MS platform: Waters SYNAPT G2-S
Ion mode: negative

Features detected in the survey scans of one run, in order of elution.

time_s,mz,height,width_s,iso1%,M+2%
278,461.197,6.2e2,5,-,-
278,405.203,4.8e2,6,-,-
278,363.070,2.9e2,21,-,-
278,383.094,2.7e2,13,-,-
279,285.168,6.9e2,5,-,-
279,179.070,5.8e2,4,-,-
279,322.125,3.2e2,4,-,-
280,267.157,3.2e3,5,-,-
280,419.092,2.9e3,5,21,-
280,219.137,2.7e3,5,-,-
280,433.202,7.2e2,7,26,-
280,165.091,4.4e2,4,-,-
280,286.165,4.4e2,6,-,-
280,245.137,4.2e2,8,-,-
280,229.143,2.8e2,13,-,-
280,270.047,2.5e2,6,-,-
280,204.063,2.4e2,12,-,-
281,563.167,2.4e3,5,31,-
281,331.111,1.5e3,4,-,-
281,433.197,6.0e2,7,31,-
281,121.065,5.3e2,4,-,-
281,309.026,4.2e2,5,-,-
281,207.064,3.5e2,6,-,-
281,373.146,2.7e2,5,-,-
281,241.105,2.5e2,4,-,-
282,243.101,2.9e3,4,-,-
282,247.056,2.6e3,5,-,-
282,514.226,2.4e3,9,32,10
282,199.096,2.0e3,5,7,-
282,282.132,2.0e3,5,17,-
282,329.097,1.6e3,4,-,-
282,137.096,9.9e2,6,-,-
282,217.122,9.2e2,6,-,-
282,228.077,7.8e2,4,-,-
282,201.112,7.1e2,8,-,-
282,181.085,6.5e2,4,-,-
282,385.112,3.8e2,12,-,-
282,349.182,3.6e2,7,-,-
282,483.213,2.8e2,8,-,-
282,378.154,2.6e2,8,-,-
282,135.044,2.4e2,9,-,-
282,513.067,2.4e2,5,-,-
283,387.197,3.9e3,4,18,-
283,184.097,1.0e3,7,-,-
283,351.013,8.3e2,19,-,-
283,557.128,6.3e2,12,55,-
283,391.064,3.6e2,5,-,-
283,455.183,3.4e2,5,-,-
283,499.167,2.7e2,6,-,-
284,383.166,2.3e3,5,17,-
284,363.161,1.6e3,6,-,-
284,389.139,1.0e3,9,-,-
284,238.106,6.4e2,8,-,-
284,279.132,4.3e2,5,-,-
284,244.155,3.4e2,5,-,-
284,508.214,2.6e2,21,-,-
285,198.111,2.7e3,6,15,-
285,256.153,4.9e2,8,-,-
285,375.160,4.4e2,10,-,-
285,213.112,4.4e2,11,-,-
285,431.220,4.1e2,11,-,-
285,333.131,3.4e2,6,-,-
285,299.182,2.9e2,13,-,-
285,415.191,2.9e2,17,-,-
285,169.123,2.4e2,9,-,-
285,248.988,2.4e2,34,-,-
285,376.163,2.4e2,12,-,-
286,361.182,2.2e3,6,18,-
286,265.142,1.6e3,7,-,-
286,405.171,1.2e3,5,-,-
286,269.136,5.4e2,9,-,-
286,253.141,4.8e2,6,-,-
286,463.174,3.6e2,7,-,-
288,385.182,2.7e3,7,29,-
288,447.124,1.2e3,6,18,-
288,475.080,9.3e2,9,24,-
288,343.080,7.7e2,6,-,-
288,253.143,7.1e2,11,-,-
288,390.143,3.0e2,12,-,-
288,426.158,3.0e2,6,-,-
288,415.153,2.7e2,9,-,-
289,347.167,3.3e3,5,19,-
289,377.192,2.2e3,6,-,-
289,359.113,1.0e3,6,-,-
289,337.120,5.3e2,5,-,-
289,316.118,4.9e2,5,-,-
289,607.122,3.4e2,31,-,-
289,473.138,3.3e2,4,-,-
290,488.152,4.4e3,4,31,8
290,186.112,4.3e3,5,9,-
290,236.091,5.7e2,57,-,-
290,254.137,4.5e2,12,-,-
290,526.028,4.4e2,30,-,-
290,353.029,4.2e2,11,-,-
290,363.216,3.6e2,4,-,-
290,315.178,3.4e2,12,-,-
290,421.141,2.5e2,8,-,-
290,225.112,2.4e2,11,-,-
291,321.152,1.3e3,9,-,-
291,560.296,9.2e2,5,-,-
291,284.147,7.4e2,4,-,-
291,582.281,5.3e2,4,-,-
291,461.102,5.2e2,5,-,-
291,332.057,5.0e2,4,-,-
291,301.145,4.5e2,10,-,-
291,254.098,3.2e2,9,-,-
291,360.148,2.4e2,10,-,-
291,335.122,2.4e2,4,-,-
292,638.258,2.0e3,4,52,-
292,785.322,1.6e3,4,37,-
292,433.202,1.6e3,5,27,-
292,395.163,1.3e3,6,-,-
292,411.161,1.1e3,7,-,-
292,439.153,9.4e2,5,-,-
292,210.075,9.4e2,6,-,-
292,179.055,9.1e2,5,-,-
292,391.191,8.7e2,6,27,-
292,409.156,8.5e2,5,-,-
292,253.015,8.4e2,11,-,-
292,119.035,7.8e2,5,-,-
292,509.153,6.9e2,9,-,-
292,473.103,6.7e2,4,-,-
292,393.154,6.6e2,8,-,-
292,660.237,5.7e2,4,-,-
292,837.333,5.7e2,3,-,-
292,525.261,5.4e2,14,-,-
292,471.156,4.4e2,5,-,-
292,101.024,3.8e2,6,-,-
292,472.097,3.6e2,4,-,-
292,386.995,3.5e2,14,-,-
292,405.207,3.3e2,7,-,-
292,419.187,3.1e2,6,-,-
292,472.156,2.9e2,6,-,-
292,695.170,2.9e2,22,-,-
292,161.045,2.8e2,5,-,-
292,527.036,2.5e2,7,-,-
293,457.136,2.9e3,5,16,-
293,323.157,1.5e3,5,20,-
293,365.014,9.3e2,43,-,-
293,242.137,6.4e2,5,-,-
293,431.138,6.1e2,5,-,-
293,463.149,4.8e2,5,-,-
293,503.143,4.5e2,6,-,-
293,245.009,4.2e2,9,-,-
293,474.121,4.1e2,5,-,-
293,169.086,4.1e2,4,-,-
293,196.096,3.6e2,8,-,-
293,516.081,2.9e2,20,-,-
293,300.999,2.6e2,12,-,-
293,479.194,2.5e2,7,-,-
293,513.223,2.4e2,5,-,-
293,358.126,2.4e2,16,-,-
294,260.094,6.4e2,7,-,-
294,345.138,3.8e2,4,-,-
294,503.133,3.0e2,5,-,-
294,341.119,2.4e2,6,-,-
294,495.141,2.4e2,8,-,-
295,219.137,1.3e3,5,-,-
295,331.112,1.2e3,4,-,-
295,247.059,7.5e2,7,-,-
295,493.142,5.7e2,7,-,-
295,204.113,4.0e2,6,-,-
295,201.127,3.4e2,5,-,-
295,377.178,2.6e2,9,-,-
296,243.121,3.2e3,6,15,-
296,273.168,3.0e3,6,15,-
296,256.153,1.6e3,6,-,-
296,371.129,8.3e2,6,-,-
296,429.207,7.3e2,10,34,-
296,183.101,4.0e2,8,-,-
296,299.053,3.8e2,7,-,-
297,361.145,3.4e3,5,14,-
297,288.125,8.6e2,5,20,-
297,444.181,7.2e2,6,-,-
297,283.048,6.3e2,6,-,-
297,385.146,6.2e2,8,-,-
297,204.065,6.2e2,6,-,-
297,289.162,5.5e2,5,-,-
297,203.068,4.7e2,5,-,-
297,123.044,3.7e2,8,-,-
297,237.053,3.6e2,6,-,-
297,199.132,2.6e2,10,-,-
299,223.059,3.5e3,5,-,-
299,221.078,3.1e3,6,18,-
299,199.096,2.6e3,7,16,-
299,391.100,1.2e3,6,15,-
299,245.042,1.0e3,5,-,-
299,515.079,9.8e2,16,-,-
299,417.207,7.6e2,7,-,-
299,179.070,7.5e2,5,-,-
299,135.080,6.1e2,5,-,-
299,455.184,4.2e2,9,-,-
299,759.239,3.6e2,9,-,-
299,137.096,3.4e2,8,-,-
299,579.107,2.9e2,8,-,-
299,437.140,2.6e2,5,-,-
300,268.153,3.5e3,5,13,-
300,381.223,1.2e3,5,-,-
300,221.117,8.6e2,8,-,-
300,246.075,5.4e2,6,-,-
300,402.990,4.4e2,27,-,-
300,453.068,3.4e2,6,-,-
300,218.081,2.9e2,8,-,-
300,197.117,2.4e2,22,-,-
301,215.106,2.9e3,6,17,-
301,327.081,1.3e3,4,-,-
301,432.218,3.6e2,4,-,-
302,227.106,1.7e3,4,-,-
302,409.143,1.4e3,5,21,-
302,245.116,1.2e3,4,-,-
302,483.097,1.0e3,5,27,-
302,269.137,7.5e2,5,-,-
302,393.154,6.9e2,5,-,-
302,309.095,3.9e2,6,-,-
302,332.114,3.3e2,18,-,-
302,313.163,3.1e2,15,-,-
302,495.184,2.6e2,6,-,-
302,315.177,2.6e2,8,-,-
302,297.168,2.6e2,5,-,-
302,369.113,2.5e2,11,-,-
303,284.148,3.0e3,5,13,-
303,359.168,8.8e2,5,-,-
303,286.163,7.8e2,7,-,-
303,285.132,6.7e2,6,-,-
303,347.183,6.2e2,5,-,-
303,281.042,4.8e2,6,-,-
303,271.154,4.1e2,16,-,-
303,257.136,3.7e2,5,-,-
303,251.126,3.5e2,4,-,-
303,242.084,3.2e2,5,-,-
303,220.095,3.1e2,5,-,-
303,270.169,2.8e2,12,-,-
303,146.960,2.7e2,17,-,-
303,571.195,2.6e2,4,-,-
303,143.070,2.5e2,11,-,-
304,256.153,3.1e3,6,22,-
304,457.072,1.6e3,7,28,12
304,203.000,8.0e2,35,-,-
304,197.081,8.0e2,8,-,-
304,525.262,7.3e2,5,-,-
304,271.152,6.2e2,26,-,-
304,153.091,5.3e2,5,-,-
304,425.141,5.1e2,11,-,-
304,276.085,4.9e2,4,-,-
304,219.065,3.5e2,8,-,-
304,255.158,2.8e2,18,-,-
304,479.095,2.4e2,6,-,-
305,323.133,1.5e3,5,-,-
305,320.152,7.5e2,6,-,-
305,387.107,7.2e2,6,-,-
305,324.139,6.2e2,6,-,-
305,427.191,6.0e2,8,23,-
305,270.047,5.3e2,14,-,-
305,270.133,4.8e2,5,-,-
305,435.222,3.9e2,11,-,-
305,345.115,3.2e2,5,-,-
305,629.257,2.8e2,4,-,-
306,461.066,1.8e3,8,24,11
306,381.008,1.3e3,50,-,-
306,288.178,1.1e3,5,-,-
306,373.092,7.6e2,4,-,-
306,273.168,7.1e2,9,-,-
306,262.109,6.0e2,10,-,-
306,329.026,5.2e2,13,-,-
306,204.979,5.1e2,27,-,-
306,206.081,4.0e2,4,-,-
306,431.223,2.8e2,14,-,-
306,207.011,2.6e2,30,-,-
307,557.127,9.6e2,9,-,-
307,306.132,7.6e2,5,-,-
307,334.125,7.2e2,4,-,-
307,289.162,6.6e2,7,-,-
307,130.965,6.2e2,19,-,-
307,347.203,6.1e2,6,-,-
307,425.175,6.1e2,9,-,-
307,201.112,5.7e2,6,-,-
307,345.152,3.7e2,7,-,-
307,483.048,3.5e2,12,-,-
307,225.112,3.2e2,5,-,-
308,265.142,2.3e3,10,-,-
308,333.130,3.3e2,8,-,-
308,403.156,3.1e2,8,-,-
308,521.121,3.1e2,7,-,-
308,483.088,2.9e2,9,-,-
308,439.157,2.5e2,11,-,-
310,379.139,2.9e3,8,30,19
310,513.122,4.1e2,8,-,-
310,429.169,4.1e2,16,-,-
310,333.152,3.9e2,11,-,-
310,350.992,3.5e2,8,-,-
310,581.109,2.4e2,6,-,-
311,269.043,3.0e3,27,25,-
311,451.151,2.4e3,7,19,-
311,448.213,1.8e3,6,-,-
311,199.096,1.7e3,8,17,-
311,361.182,1.4e3,6,24,-
311,193.034,1.2e3,10,-,-
311,271.114,6.6e2,5,-,-
311,240.121,6.5e2,7,-,-
311,477.132,6.5e2,6,-,-
311,375.161,5.4e2,6,23,-
311,520.174,5.1e2,4,-,-
311,767.336,4.4e2,6,-,-
311,305.059,4.0e2,7,-,-
311,283.048,3.3e2,7,-,-
311,243.159,3.2e2,8,-,-
311,789.315,2.5e2,5,-,-
312,155.107,1.7e3,9,-,-
312,221.078,1.0e3,9,-,-
312,440.164,4.8e2,5,-,-
312,526.030,4.2e2,7,-,-
312,519.137,3.0e2,9,-,-
312,198.113,2.8e2,10,-,-
313,391.192,2.5e3,5,15,-
313,443.186,5.8e2,5,-,-
313,196.097,5.5e2,8,-,-
313,295.151,3.0e2,14,-,-
313,222.076,2.8e2,19,-,-
314,350.001,1.2e3,25,-,-
314,157.086,1.1e3,5,-,-
314,320.150,9.6e2,5,-,-
314,200.128,9.6e2,4,-,-
314,371.166,4.1e2,7,-,-
314,411.163,3.5e2,10,-,-
314,395.168,3.5e2,7,-,-
314,551.157,3.1e2,4,-,-
314,313.161,2.4e2,6,-,-
315,389.177,4.7e2,5,-,-
315,322.092,3.8e2,4,-,-
315,695.158,3.1e2,10,-,-
315,403.103,2.7e2,5,-,-
316,284.148,3.0e3,5,19,-
316,355.136,2.7e3,5,19,-
316,373.182,1.4e3,6,24,-
316,334.129,1.1e3,6,24,-
316,269.137,6.0e2,7,-,-
316,162.022,5.1e2,7,-,-
316,380.141,3.1e2,9,-,-
316,423.123,3.0e2,4,-,-
316,356.110,2.6e2,7,-,-
316,447.123,2.6e2,16,-,-
317,174.955,1.3e3,41,-,-
317,435.217,1.1e3,5,-,-
317,329.024,8.7e2,12,-,-
317,290.105,2.8e2,5,-,-
317,286.161,2.7e2,7,-,-
317,376.139,2.6e2,30,-,-
318,245.137,1.7e3,6,-,-
318,475.081,7.1e2,8,31,-
318,441.166,3.2e2,16,-,-
318,297.167,2.9e2,16,-,-
318,495.119,2.7e2,7,-,-
319,473.139,3.6e3,6,27,-
319,154.022,1.4e3,46,-,-
319,339.104,1.2e3,5,18,-
319,270.132,1.1e3,9,22,-
319,256.153,8.1e2,10,-,-
319,282.132,6.0e2,6,-,-
319,459.218,5.3e2,6,-,-
319,116.927,2.6e2,22,-,-
319,411.972,2.5e2,18,-,-
320,266.137,3.7e3,5,-,-
320,263.126,1.2e3,9,-,-
320,259.096,7.9e2,6,-,-
320,345.151,4.1e2,6,-,-
320,267.120,3.7e2,13,-,-
320,382.012,2.8e2,11,-,-
320,203.080,2.7e2,10,-,-
320,558.200,2.4e2,8,-,-
322,109.029,2.4e3,80,-,-
322,254.099,1.3e3,6,-,-
322,316.068,6.8e2,5,-,-
322,457.157,5.1e2,20,-,-
322,343.136,2.5e2,12,-,-
322,142.123,2.5e2,6,-,-
323,433.108,3.3e3,6,20,-
323,299.053,1.5e3,8,15,-
323,271.113,6.8e2,6,-,-
323,157.123,4.7e2,4,-,-
323,123.008,3.3e2,8,-,-
324,191.143,8.4e2,5,-,-
324,323.194,6.4e2,4,-,-
324,155.023,3.2e2,33,-,-
324,245.008,2.8e2,9,-,-
324,136.012,2.5e2,17,-,-
325,471.084,2.3e3,7,25,-
325,383.004,6.3e2,4,-,-
325,487.054,5.4e2,4,-,-
325,517.089,2.8e2,6,-,-
326,297.038,2.2e3,7,21,-
326,456.151,1.9e3,27,21,9
326,495.046,9.7e2,7,45,-
326,447.124,7.0e2,5,-,-
326,334.129,4.9e2,12,-,-
326,313.162,3.3e2,10,-,-
327,221.078,4.0e3,4,-,-
327,201.112,3.6e3,5,14,-
327,199.096,3.4e3,5,12,-
327,283.047,7.4e2,5,-,-
327,195.044,6.8e2,6,-,-
